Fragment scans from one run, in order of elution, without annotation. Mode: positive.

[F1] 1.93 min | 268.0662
- 59.0492|0.07
- 63.9886|0.05
- 66.8837|0.05
- 71.0128|0.08
- 85.0284|0.09
- 89.0232|0.12
- 98.9841|0.32
- 141.0177|0.06
- 163.0749|0.06
- 169.0134|0.40
- 175.8399|0.06
- 177.0911|0.71
- 195.1013|1.00

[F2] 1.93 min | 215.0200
- 81.0696|0.08
- 83.0491|0.06
- 85.0281|0.08
- 95.0856|0.12
- 101.0594|0.07
- 109.0287|0.05
- 109.1012|0.22
- 111.0444|0.08
- 113.9637|0.37
- 116.0708|0.07
- 127.1115|0.11
- 131.9296|0.83
- 133.9287|0.55
- 141.0001|0.12
- 154.9669|0.09
- 155.0341|0.10
- 156.9807|1.00
- 172.9766|0.07
- 173.9833|0.07
- 174.9914|0.46
- 189.8631|0.06
- 197.0438|0.08

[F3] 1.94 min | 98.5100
- 56.9650|1.00
- 61.0075|0.27
- 70.0126|0.52
- 70.9804|0.04
- 71.0491|0.49
- 72.9370|0.28
- 77.9987|0.15
- 79.0178|0.17
- 79.0542|0.23
- 81.0698|0.82
- 87.0039|0.09
- 88.0041|0.11
- 90.9476|0.14

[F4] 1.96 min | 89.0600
- 56.9650|0.44
- 61.0285|1.00
- 70.0649|0.43
- 70.9026|0.05
- 71.0129|0.06
- 72.0442|0.73
- 72.0807|0.25
- 89.0595|0.14

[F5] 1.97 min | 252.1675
- 59.0491|0.10
- 97.9811|0.06
- 101.0596|0.11
- 105.0334|0.12
- 119.9495|0.05
- 120.0568|1.00
- 133.8277|0.06
- 143.9497|0.06
- 147.9462|0.08
- 149.0231|0.61
- 150.0271|0.10
- 152.0465|0.08
- 161.9600|0.08
- 162.1038|0.06
- 163.0753|0.14
- 192.9180|0.40
- 210.9281|0.15

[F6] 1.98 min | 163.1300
- 55.0545|0.27
- 57.0702|0.28
- 69.0333|0.15
- 77.0385|0.05
- 82.0136|0.19
- 83.0851|0.05
- 84.9596|0.17
- 85.0282|0.08
- 89.0595|0.45
- 99.0437|0.07
- 101.9643|0.16
- 102.0371|0.06
- 105.0334|1.00
- 106.0368|0.07
- 117.0696|0.06
- 121.0648|0.59
- 121.9575|0.05
- 122.0680|0.07
- 127.0386|0.06
- 129.0542|0.06
- 131.0491|0.21
- 145.0646|0.56

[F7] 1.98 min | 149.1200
- 56.9648|0.05
- 59.0494|0.56
- 65.0386|0.05
- 73.0647|1.00
- 74.0677|0.04
- 87.0278|0.06
- 87.0438|0.05
- 89.9397|0.05
- 90.9032|0.13
- 93.0334|0.04
- 96.0330|0.14
- 104.0086|0.07
- 105.0324|0.08
- 105.0386|0.05
- 121.0283|0.42
- 122.0188|0.07
- 130.9659|0.08
- 131.0491|0.06
- 131.9296|0.30
- 132.0035|0.23

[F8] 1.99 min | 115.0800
- 56.9650|0.27
- 59.0492|0.07
- 67.0541|0.08
- 69.0333|0.10
- 69.0699|0.83
- 70.0652|0.36
- 70.0731|0.07
- 72.0809|0.11
- 73.0647|0.17
- 74.0598|0.06
- 74.9375|0.11
- 75.0260|0.79
- 79.0542|0.38
- 87.0438|0.08
- 88.0756|1.00
- 93.0365|0.07
- 96.0808|0.20
- 97.0283|0.09
- 97.0647|0.36

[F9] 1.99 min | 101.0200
- 55.0181|0.41
- 55.0545|0.42
- 56.0497|0.04
- 56.9650|0.48
- 58.0290|0.14
- 58.0652|0.05
- 59.0493|0.23
- 61.0073|0.14
- 69.0334|0.05
- 70.0124|0.21
- 73.0283|1.00
- 74.0598|0.08
- 74.0963|0.22
- 79.0177|0.10
- 83.0490|0.55
- 83.0854|0.20
- 85.0283|0.05
- 89.0017|0.08
- 101.0234|0.23

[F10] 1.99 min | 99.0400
- 55.0544|0.11
- 56.9650|1.00
- 58.0290|0.12
- 61.0074|0.47
- 69.0335|0.14
- 70.0126|0.66
- 71.0491|0.44
- 72.9371|0.23
- 77.9986|0.09
- 78.9987|0.11
- 79.0178|0.25
- 79.0540|0.15
- 81.0698|0.63
- 83.0854|0.20
- 87.0039|0.09
- 88.0041|0.15
- 90.9477|0.10
- 99.0440|0.40

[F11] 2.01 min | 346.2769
- 75.0260|1.00
- 89.0415|0.04
- 93.0366|0.08
- 117.0727|0.17
- 230.2115|0.04
- 286.2192|0.55
- 287.2219|0.06
- 304.2302|0.28

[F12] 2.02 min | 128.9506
- 55.0179|0.20
- 55.0545|0.88
- 56.9648|0.21
- 59.0491|0.30
- 68.9971|0.70
- 69.0333|0.25
- 69.0698|0.79
- 71.0491|0.36
- 73.0646|0.22
- 82.0136|0.09
- 83.0490|0.37
- 83.0854|1.00
- 84.0441|0.35
- 84.0807|0.65
- 88.0755|0.23
- 92.9001|0.22
- 96.0328|0.20
- 97.0282|0.11
- 101.0596|0.21
- 111.0438|0.18
- 111.0804|0.43
- 112.0390|0.21

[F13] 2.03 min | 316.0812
- 65.9282|0.03
- 80.0411|0.03
- 85.0288|0.03
- 87.0440|0.39
- 91.0544|0.04
- 149.0594|0.31
- 153.0177|0.32
- 156.9814|0.08
- 167.0449|0.04
- 189.1192|0.04
- 215.1072|0.04
- 270.0752|0.04
- 316.0814|1.00

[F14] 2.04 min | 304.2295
- 69.0698|0.85
- 75.0259|0.11
- 111.1167|1.00
- 142.0220|0.06
- 171.0994|0.07
- 177.0549|0.09
- 190.8731|0.14
- 208.8826|0.07
- 286.2197|0.68
- 304.2298|0.49

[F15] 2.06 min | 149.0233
- 59.0493|0.20
- 65.0385|0.02
- 73.0648|0.39
- 87.0439|0.02
- 89.9396|0.02
- 90.9031|0.07
- 96.0330|0.04
- 104.0084|0.03
- 105.0325|0.05
- 105.0386|0.02
- 121.0283|0.16
- 122.0189|0.02
- 130.9664|0.04
- 131.0493|0.02
- 131.9297|0.13
- 132.0035|0.09
- 149.0232|1.00

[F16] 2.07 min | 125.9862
- 55.0545|0.09
- 56.9649|0.27
- 67.0542|0.12
- 67.9348|0.11
- 69.0334|0.34
- 71.0490|0.09
- 79.0542|0.33
- 81.0333|0.49
- 81.0698|0.80
- 84.9595|1.00
- 85.0646|0.19
- 85.9452|0.12
- 90.9031|0.50
- 96.0328|0.08
- 97.0287|0.07
- 99.0440|0.08
- 108.9139|0.23
- 109.0283|0.36
- 109.0646|0.29
- 109.1012|0.45
- 110.0236|0.10
- 111.0207|0.09

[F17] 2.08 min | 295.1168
- 69.0335|0.06
- 115.0391|0.28
- 129.0182|0.21
- 149.0240|0.05
- 157.0493|1.00
- 158.0527|0.13

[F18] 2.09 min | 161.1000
- 72.9370|0.11
- 75.0260|0.32
- 84.9596|1.00
- 92.0527|0.29
- 97.9687|0.11
- 98.9612|0.13
- 99.9692|0.16
- 100.0756|0.15
- 101.0596|0.11
- 113.9637|0.46
- 114.9563|0.05
- 114.9654|0.11
- 117.0694|0.16
- 117.9799|0.12
- 118.0318|0.43
- 125.9860|0.05
- 133.0646|0.72
- 136.0423|0.05
- 143.0854|0.05

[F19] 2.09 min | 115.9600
- 56.9650|0.23
- 59.0493|0.89
- 69.0700|0.28
- 70.0651|0.25
- 71.0490|0.06
- 72.0806|0.05
- 73.0647|0.10
- 74.9373|0.05
- 75.0260|1.00
- 88.0756|0.69
- 89.0416|0.05
- 89.0595|0.06
- 93.0366|0.09
- 97.0648|0.08

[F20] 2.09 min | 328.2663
- 75.0260|0.88
- 93.0366|0.04
- 98.9840|1.00
- 117.0728|0.07
- 132.9588|0.04
- 252.1035|0.04
- 286.2188|0.08

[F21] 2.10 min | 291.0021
- 57.0332|0.04
- 95.9800|0.06
- 119.9282|0.07
- 137.0593|0.42
- 151.0753|0.25
- 154.9641|0.07
- 156.9806|0.14
- 157.0835|1.00
- 172.9755|0.07
- 173.0491|0.08
- 181.0497|0.10
- 181.0856|0.28
- 207.0645|0.09

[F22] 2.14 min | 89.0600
- 56.9651|0.62
- 61.0286|1.00
- 68.0496|0.06
- 70.0650|0.62
- 72.0445|0.85
- 72.0808|0.36
- 82.9619|0.08
- 83.1057|0.06
- 89.0596|0.11

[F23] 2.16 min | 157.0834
- 56.9650|0.07
- 69.0334|0.08
- 69.0698|0.15
- 70.0651|0.10
- 74.9373|0.07
- 78.9969|0.08
- 81.0695|0.07
- 83.0490|0.26
- 93.0697|0.06
- 95.0852|0.07
- 97.0283|1.00
- 97.0649|0.09
- 106.9918|0.09
- 111.0438|0.29
- 111.9682|0.14
- 115.9640|0.32
- 121.1009|0.07
- 129.0544|0.08
- 139.0388|0.11
- 139.1117|0.08
- 140.0704|0.11
- 157.0833|0.78

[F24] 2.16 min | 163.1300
- 55.0544|0.15
- 57.0701|0.27
- 69.0334|0.05
- 73.0282|0.08
- 73.0646|0.07
- 82.0138|0.13
- 83.0854|0.05
- 84.9595|0.22
- 85.0281|0.08
- 89.0595|0.45
- 100.9566|0.06
- 100.9669|0.04
- 101.9642|0.07
- 105.0333|1.00
- 107.0699|0.05
- 117.0700|0.06
- 118.9673|0.04
- 119.9748|0.05
- 121.0648|0.50
- 121.9573|0.05
- 131.0491|0.22
- 145.0646|0.42

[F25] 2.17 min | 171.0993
- 69.0698|0.49
- 72.0441|0.28
- 72.9370|0.24
- 83.0852|0.25
- 84.9593|0.13
- 88.9522|0.12
- 89.0708|0.26
- 89.9397|0.34
- 93.0698|0.26
- 107.0853|0.34
- 109.9587|0.28
- 111.0436|0.32
- 111.0804|0.12
- 125.0230|0.22
- 125.0958|0.35
- 128.9505|0.32
- 129.9345|0.40
- 130.9661|1.00
- 135.1167|0.30
- 139.0388|0.44
- 153.0181|0.27
- 171.0993|0.75

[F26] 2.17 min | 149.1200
- 59.0493|0.62
- 65.0385|0.06
- 73.0647|1.00
- 87.0436|0.06
- 89.9398|0.07
- 90.9031|0.20
- 93.0695|0.04
- 96.0329|0.06
- 104.0086|0.11
- 105.0329|0.13
- 113.9401|0.04
- 121.0283|0.50
- 122.0195|0.08
- 130.9660|0.10
- 131.0490|0.05
- 131.9297|0.41
- 132.0034|0.28

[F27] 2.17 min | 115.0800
- 55.0543|0.09
- 56.9650|0.30
- 59.0491|0.05
- 67.0541|0.11
- 69.0334|0.08
- 69.0699|1.00
- 70.0651|0.35
- 70.0732|0.08
- 71.0491|0.09
- 72.0806|0.12
- 72.9369|0.04
- 73.0647|0.25
- 74.0598|0.08
- 74.9374|0.10
- 75.0260|0.85
- 79.0541|0.45
- 87.0439|0.08
- 88.0756|0.98
- 93.0365|0.08
- 96.0807|0.26
- 97.0282|0.08
- 97.0647|0.43

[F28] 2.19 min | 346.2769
- 75.0260|1.00
- 89.0415|0.04
- 93.0368|0.09
- 117.0728|0.14
- 286.2191|0.57
- 287.2218|0.07
- 304.2297|0.29

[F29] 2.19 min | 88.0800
- 56.9650|1.00
- 61.0074|0.06
- 61.0285|0.49
- 70.0124|0.09
- 70.0651|0.70
- 72.0443|0.40
- 79.0179|0.07

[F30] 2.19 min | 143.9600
- 55.0545|0.09
- 69.0333|0.04
- 81.0697|0.05
- 83.0854|0.06
- 84.9596|1.00
- 85.0282|0.06
- 85.0645|0.04
- 85.9453|0.05
- 97.1010|0.08
- 98.0598|0.05
- 99.0438|0.05
- 103.0388|0.09
- 103.9554|0.11
- 104.0084|0.07
- 108.9136|0.04
- 121.9660|0.07
- 122.0194|0.06
- 125.0231|0.04
- 125.0958|0.05

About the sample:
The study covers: Bacteria, Fungi
Instrument: Q Exactive Plus
Method: reverse phase LC-MS/MS, Q Exactive Plus
Extract: 50% methanol soak
Material: wood shavings extract
Data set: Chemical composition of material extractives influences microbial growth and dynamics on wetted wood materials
